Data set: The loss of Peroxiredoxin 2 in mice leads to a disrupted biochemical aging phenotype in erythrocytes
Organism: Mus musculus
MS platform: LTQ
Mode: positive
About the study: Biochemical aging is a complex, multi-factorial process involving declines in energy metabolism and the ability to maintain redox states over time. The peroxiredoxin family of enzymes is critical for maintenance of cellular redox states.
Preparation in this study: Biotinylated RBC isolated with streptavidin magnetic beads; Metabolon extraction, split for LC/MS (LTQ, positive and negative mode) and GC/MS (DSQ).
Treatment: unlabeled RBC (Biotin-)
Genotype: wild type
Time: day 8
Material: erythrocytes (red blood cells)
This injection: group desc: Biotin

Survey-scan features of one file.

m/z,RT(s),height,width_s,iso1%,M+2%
172.1,40,2.5e4,4,-,-
257.2,40,1.6e4,3,-,-
346.0,40,1.5e4,1,-,-
429.8,40,1.4e4,2,-,-
309.1,40,1.3e4,3,-,-
305.1,40,1.2e4,2,-,-
273.0,40,1.1e4,2,-,-
330.1,40,9.9e3,1,-,-
336.1,40,8.8e3,2,-,-
232.1,40,7.6e3,2,-,-
184.1,40,4.9e4,3,-,-
307.9,40,2.5e4,2,-,-
370.8,40,2.1e4,2,-,-
224.0,40,1.6e4,3,-,-
263.1,40,1.2e4,4,-,-
215.1,40,1.2e4,8,-,-
99.2,40,6.9e4,4,-,-
131.0,40,6.0e4,4,-,-
117.0,40,5.1e4,5,-,-
225.2,40,3.8e4,3,-,-
312.9,40,2.7e4,7,-,-
160.2,40,2.5e4,2,-,-
228.1,40,2.2e4,3,-,-
320.9,40,1.6e4,2,-,-
258.2,40,1.2e4,3,-,-
212.2,40,9.0e3,5,-,-
397.0,41,7.1e4,3,24,-
396.1,41,6.6e4,26,-,-
268.1,41,5.7e4,2,-,-
277.0,41,5.7e4,2,-,-
472.7,41,5.4e4,2,17,-
383.6,41,3.4e4,2,-,-
471.8,41,2.9e4,2,-,-
307.0,41,2.0e4,3,-,-
284.3,41,1.8e4,4,-,-
291.1,41,8.9e3,2,-,-
220.0,41,4.8e4,3,-,-
173.1,41,2.7e4,12,-,-
334.7,41,1.6e4,2,-,-
360.0,41,1.5e4,2,-,-
337.1,41,1.2e4,2,-,-
338.1,42,5.0e4,4,-,-
201.2,42,5.0e4,4,-,-
204.1,42,4.4e4,3,-,-
167.1,42,3.5e4,6,-,-
279.1,42,2.9e4,8,-,-
221.1,42,1.8e4,4,-,-
251.1,42,1.6e4,7,-,-
283.2,42,1.6e4,6,-,-
154.2,42,8.3e3,4,-,-
187.9,42,5.7e4,3,-,-
114.2,42,2.9e4,2,-,-
355.1,42,1.9e4,3,-,-
235.1,42,1.8e4,2,-,-
248.2,42,1.8e4,2,-,-
180.2,42,1.6e4,5,-,-
300.0,42,7.7e3,3,-,-
187.1,42,3.0e4,6,-,-
130.3,42,1.8e4,6,-,-
239.2,42,9.5e3,2,-,-
159.1,43,3.3e4,3,-,-
196.2,43,1.1e4,8,-,-
101.2,43,1.1e4,9,-,-
280.1,43,9.0e3,5,-,-
200.2,43,1.3e4,4,-,-
346.0,43,1.3e4,2,-,-
249.1,43,8.6e3,3,-,-
489.1,44,8.5e3,2,-,-
138.1,44,2.6e4,2,-,-
454.9,44,2.5e4,3,20,-
203.1,45,2.9e4,2,-,-
373.1,45,1.6e4,6,-,-
371.1,45,1.3e4,13,-,-
454.0,45,1.2e4,3,-,-
374.2,45,4.8e4,3,-,-
272.1,45,2.1e4,3,-,-
191.1,45,1.5e4,3,-,-
162.1,45,4.8e4,2,-,-
379.3,45,1.8e4,4,20,-
510.0,45,8.9e3,2,-,-
214.2,46,9.2e3,13,-,-
332.1,46,7.6e3,3,-,-
244.1,46,4.1e4,2,-,-
299.1,46,8.1e3,12,-,-
345.0,47,3.2e4,3,-,-
391.0,47,1.3e4,25,-,-
190.2,47,7.4e3,3,-,-
369.3,47,2.9e4,8,-,-
263.1,47,1.3e4,3,-,-
344.3,47,1.2e4,3,-,-
268.1,48,2.9e4,3,-,-
252.1,48,2.5e4,3,-,-
144.2,48,2.5e4,3,-,-
688.0,48,1.2e4,2,16,14
347.0,48,7.8e3,3,-,-
346.0,49,1.7e4,4,-,-
296.1,49,9.8e3,4,-,-
246.1,50,4.8e4,5,18,-
324.3,50,7.0e4,28,-,-
430.9,50,4.4e4,3,16,5
335.1,50,2.9e4,2,-,-
175.2,50,2.8e4,4,-,-
292.0,50,2.1e4,3,-,-
323.4,50,1.6e4,5,-,-
360.0,50,8.2e3,2,-,-
269.1,51,2.2e4,3,-,-
330.1,51,1.1e4,4,36,-
314.1,51,1.0e4,4,-,-
293.1,51,1.4e4,6,-,-
198.1,52,3.3e4,3,-,-
315.2,52,7.5e3,7,-,-
177.1,53,2.1e4,3,-,-
578.0,53,8.6e3,2,19,-
278.1,54,5.2e4,2,-,-
157.1,54,2.4e4,4,-,-
248.1,55,5.4e4,2,22,5
437.1,57,1.4e4,2,26,29
274.1,57,1.0e4,2,-,-
487.1,58,1.9e4,2,25,11
277.1,58,1.6e4,3,-,-
231.1,58,5.2e4,2,15,-
526.9,59,2.0e4,10,-,-
216.2,59,1.1e4,5,-,-
146.2,59,8.8e3,5,-,-
219.1,60,4.9e4,2,19,-
162.1,60,4.3e4,2,-,-
224.1,60,1.1e4,4,-,-
233.1,60,9.9e3,3,-,-
240.1,60,7.5e3,2,-,-
484.3,60,4.7e4,4,23,-
428.0,60,2.9e4,10,-,-
218.1,60,1.1e4,4,-,-
274.1,60,8.0e3,2,-,-
133.1,60,1.9e4,3,-,-
394.5,61,3.2e4,11,-,-
186.1,61,3.5e4,4,-,-
130.1,62,2.9e4,2,-,-
411.2,62,9.0e3,4,-,-
437.1,62,1.6e4,2,23,-
407.1,63,7.1e4,1,19,11
164.1,63,1.6e4,5,-,-
243.0,63,1.0e4,2,-,-
331.1,63,9.1e3,4,-,-
487.1,64,2.1e4,2,29,14
535.1,65,2.0e4,2,29,-
357.0,65,1.3e4,3,27,-
317.9,65,1.2e4,2,-,-
256.2,66,3.0e4,2,-,-
158.2,66,2.9e4,2,-,-
230.0,66,2.1e4,2,-,-
563.9,66,2.0e4,2,33,-
192.1,66,1.9e4,2,-,-
208.0,66,1.8e4,2,-,-
275.8,66,1.5e4,2,-,-
159.1,66,1.3e4,4,-,-
257.1,66,1.1e4,4,-,-
267.2,66,1.0e4,3,-,-
221.9,66,3.2e4,2,-,-
226.1,66,1.5e4,2,-,-
399.3,66,7.7e3,2,-,-
279.9,66,3.2e4,3,25,-
223.0,66,1.8e4,4,-,-
247.2,66,1.8e4,2,-,-
234.0,66,1.7e4,4,-,-
323.4,66,1.2e4,5,-,-
398.6,66,1.2e4,1,-,-
322.0,67,1.4e4,3,-,-
221.1,67,9.4e3,6,-,-
266.0,67,8.6e3,3,-,-
757.5,67,2.8e4,2,-,-
191.1,67,1.6e4,3,-,-
193.1,67,1.4e4,4,-,-
108.1,67,1.2e4,2,-,-
113.2,67,1.0e4,4,-,-
296.1,67,8.5e3,2,-,-
253.1,67,7.6e3,3,-,-
321.4,67,7.6e3,2,-,-
546.9,68,4.1e4,2,26,5
175.1,68,3.6e4,2,-,-
213.0,68,3.4e4,2,-,-
303.2,68,2.1e4,2,-,-
475.8,68,1.2e4,2,-,-
332.9,68,9.9e3,2,-,-
542.9,68,7.8e3,2,-,-
465.9,68,7.6e3,2,-,-
136.1,68,2.1e4,4,-,-
302.0,68,1.9e4,2,-,-
212.2,68,1.3e4,4,-,-
128.2,68,9.4e3,4,-,-
252.1,68,7.8e3,3,-,-
365.2,68,1.0e4,2,-,-
229.2,69,6.1e4,2,20,-
251.1,70,2.6e4,3,-,-
668.1,70,1.5e4,2,49,-
214.2,70,1.4e4,1,-,-
443.6,70,6.0e4,1,28,-
292.2,70,4.3e4,1,-,-
290.2,70,2.9e4,4,-,-
259.0,70,1.5e4,2,-,-
391.7,70,1.0e4,3,-,-
218.1,70,9.2e3,14,-,-
394.4,71,1.8e4,4,-,-
289.0,71,1.0e4,4,-,-
912.8,71,1.0e4,4,37,-
330.1,71,9.6e3,7,-,-
346.0,71,8.0e3,2,27,-
526.9,71,9.2e3,8,-,-
223.1,72,1.8e4,10,-,-
237.9,72,7.4e3,3,-,-
234.1,72,2.0e4,10,-,-
743.9,72,1.6e4,3,17,-
273.1,72,7.4e3,4,-,-
223.9,73,2.0e4,11,-,-
146.2,73,9.2e3,8,-,-
239.1,73,8.0e3,10,-,-
165.1,74,1.3e4,11,-,-
332.6,74,2.9e4,1,-,-
349.0,74,2.2e4,3,18,-
117.1,74,1.3e4,10,-,-
404.2,75,4.3e4,1,34,9
209.3,75,2.0e4,6,-,-
115.2,75,1.4e4,21,-,-
158.2,75,1.0e4,9,-,-
508.2,75,7.5e3,3,-,-
383.2,75,3.1e4,2,24,13
193.0,75,2.5e4,5,-,-
247.2,75,1.8e4,3,-,-
215.1,75,1.3e4,11,-,-
212.1,75,1.2e4,10,-,-
344.1,76,1.9e4,2,27,-
121.1,76,1.7e4,8,-,-
128.2,76,1.0e4,19,-,-
160.2,77,1.9e4,2,-,-
291.0,77,1.9e4,3,-,-
366.1,77,1.3e4,2,-,-
100.2,77,1.3e4,10,-,-
245.1,77,9.2e3,11,-,-
509.2,77,9.2e3,2,-,-
313.1,77,1.1e4,11,-,-
276.1,78,3.2e4,2,29,-
138.3,78,6.6e4,4,-,-
145.1,78,4.0e4,3,-,-
278.3,78,1.5e4,3,-,-
237.1,78,9.3e3,3,-,-
470.1,78,4.6e4,2,20,9
168.1,78,3.5e4,11,-,-
213.1,78,1.9e4,3,-,-
235.0,78,1.7e4,3,-,-
556.1,78,1.2e4,1,24,17
207.1,78,1.1e4,9,-,-
297.1,78,1.1e4,2,-,-
191.0,78,1.1e4,7,-,-
236.0,78,8.5e3,4,-,-
411.4,78,8.0e3,6,-,-
258.3,78,8.0e3,2,-,-
261.0,79,8.4e3,2,-,-
274.1,79,7.7e3,3,-,-
424.1,79,7.1e4,3,20,-
259.1,79,1.8e4,3,-,-
190.1,79,1.0e4,3,-,-
336.3,79,8.7e3,2,-,-
162.1,80,1.4e4,7,-,-
315.0,80,1.2e4,2,26,-
705.0,80,4.7e4,2,67,-
292.1,80,3.5e4,2,16,-
262.2,80,2.8e4,1,-,-
426.3,80,1.2e4,2,-,-
304.1,80,1.2e4,2,-,-
354.2,80,1.2e4,2,-,-
430.0,80,1.0e4,3,-,-
338.0,80,8.7e3,2,-,-
402.1,80,8.6e3,5,-,-
390.0,80,8.4e3,4,-,-
440.5,80,7.6e3,4,-,-
409.0,80,7.4e3,3,-,-
365.9,81,6.5e4,1,18,-
355.2,81,2.9e4,2,34,-
397.1,81,2.8e4,2,39,12
309.9,81,2.5e4,3,-,-
245.9,81,2.1e4,2,-,-
609.7,81,1.5e4,3,-,-
335.2,81,1.4e4,2,-,-
798.8,81,1.2e4,1,-,-
320.1,81,3.3e4,2,-,-
666.0,81,2.8e4,2,24,10
333.5,81,1.6e4,2,-,-
701.7,81,1.4e4,2,-,-
702.8,81,1.2e4,2,-,-
337.2,81,1.2e4,4,-,-
403.2,81,1.1e4,3,-,-
111.2,81,9.9e3,2,-,-
411.2,81,9.8e3,11,-,-
240.2,81,9.6e3,2,-,-
373.9,81,9.5e3,3,-,-
319.0,81,8.8e3,2,-,-
579.9,81,8.5e3,2,-,-
289.1,81,7.7e3,2,-,-
672.2,81,7.7e3,2,-,-
359.2,82,1.7e4,2,-,-
504.0,82,1.3e4,2,39,-
360.3,82,9.0e3,3,-,-
288.1,82,2.0e4,2,-,-
163.1,82,1.9e4,9,-,-
369.8,82,9.5e3,1,-,-
266.1,82,1.3e4,2,-,-
280.1,83,2.1e4,2,-,-
208.1,83,1.1e4,13,-,-
247.1,83,1.1e4,4,-,-
262.1,83,4.8e4,2,15,-
605.8,83,4.6e4,8,27,-
380.1,83,2.9e4,2,16,-
388.2,83,1.7e4,2,-,-
233.2,83,1.3e4,7,-,-
125.1,83,9.0e3,9,-,-
211.0,83,8.6e3,7,-,-
775.2,83,7.4e3,1,-,-
164.0,84,4.1e4,3,-,-
328.2,84,1.0e4,4,-,-
226.1,84,9.0e3,3,-,-
212.1,84,8.8e3,8,-,-
205.1,85,2.3e4,8,-,-
179.1,85,1.1e4,9,-,-
101.2,85,9.0e3,8,-,-
329.2,85,1.3e4,3,-,-
232.1,85,1.1e4,7,-,-
228.2,85,7.9e3,10,-,-
366.2,85,2.2e4,2,20,12
362.0,85,1.3e4,2,26,-
288.1,85,1.2e4,3,-,-
176.1,86,1.8e4,3,-,-
268.1,87,1.6e4,2,-,-
148.2,87,2.5e4,9,-,-
192.0,87,1.4e4,7,-,-
365.2,87,1.1e4,3,-,-
158.2,87,8.4e3,8,-,-
152.1,88,4.0e4,9,-,-
166.1,88,3.6e4,20,-,-
121.2,88,2.8e4,7,-,-
223.1,88,2.0e4,8,-,-
409.1,88,8.2e3,2,-,-
168.1,88,4.0e4,9,-,-
180.2,88,2.7e4,20,-,-
234.0,88,2.4e4,10,-,-
160.1,88,8.9e3,8,-,-
177.1,89,5.6e4,2,-,-
178.1,89,1.8e4,20,-,-
261.2,89,1.5e4,2,-,-
391.0,89,1.3e4,20,-,-
303.1,90,1.2e4,2,-,-
354.3,90,1.1e4,2,-,-
524.9,90,1.0e4,2,-,-
523.3,90,9.3e3,2,-,-
430.2,90,9.0e3,3,-,-
527.0,90,8.7e3,2,-,-
528.9,91,7.1e4,2,27,-
265.9,91,4.9e4,2,-,-
157.1,91,4.3e4,2,-,-
230.2,91,1.0e4,10,-,-
360.0,91,9.2e3,4,-,-
285.0,91,1.3e4,3,-,-
412.6,91,1.2e4,2,-,-
315.1,91,9.9e3,2,-,-
356.9,91,8.7e3,2,-,-
589.9,91,8.2e3,3,-,-
380.1,92,3.0e4,2,37,13
375.2,92,9.4e3,2,30,-
126.2,93,5.5e4,2,-,-
261.1,93,1.1e4,2,-,-
669.3,94,1.1e4,2,-,-
189.1,94,1.8e4,3,-,-
354.2,94,1.2e4,3,-,-
122.2,94,8.3e3,19,-,-
146.1,95,1.2e4,19,-,-
247.1,95,8.4e3,3,-,-
290.1,96,1.1e4,2,-,-
204.1,96,1.9e4,20,-,-
145.1,96,1.4e4,20,-,-
259.9,96,8.0e3,19,-,-
226.1,97,9.9e3,3,-,-
323.2,98,3.6e4,2,-,-
337.0,98,3.4e4,4,19,14
645.1,98,2.3e4,2,36,28
128.2,98,1.1e4,21,-,-
187.1,99,4.6e4,2,-,-
336.8,99,3.9e4,3,16,12
302.1,99,1.3e4,2,32,-
411.0,99,8.1e3,17,-,-
352.1,99,1.8e4,2,21,-
350.1,99,9.5e3,2,-,-
278.3,99,8.9e3,7,-,-
173.1,100,2.9e4,29,-,-
100.1,100,7.1e4,2,-,-
422.1,101,9.4e3,2,-,-
144.1,101,1.0e4,26,-,-
191.1,102,4.9e4,2,-,-
134.2,102,2.0e4,10,-,-
351.1,102,1.6e4,6,-,-
394.4,102,2.1e4,4,-,-
121.1,103,3.6e4,19,-,-
118.1,103,1.3e4,41,-,-
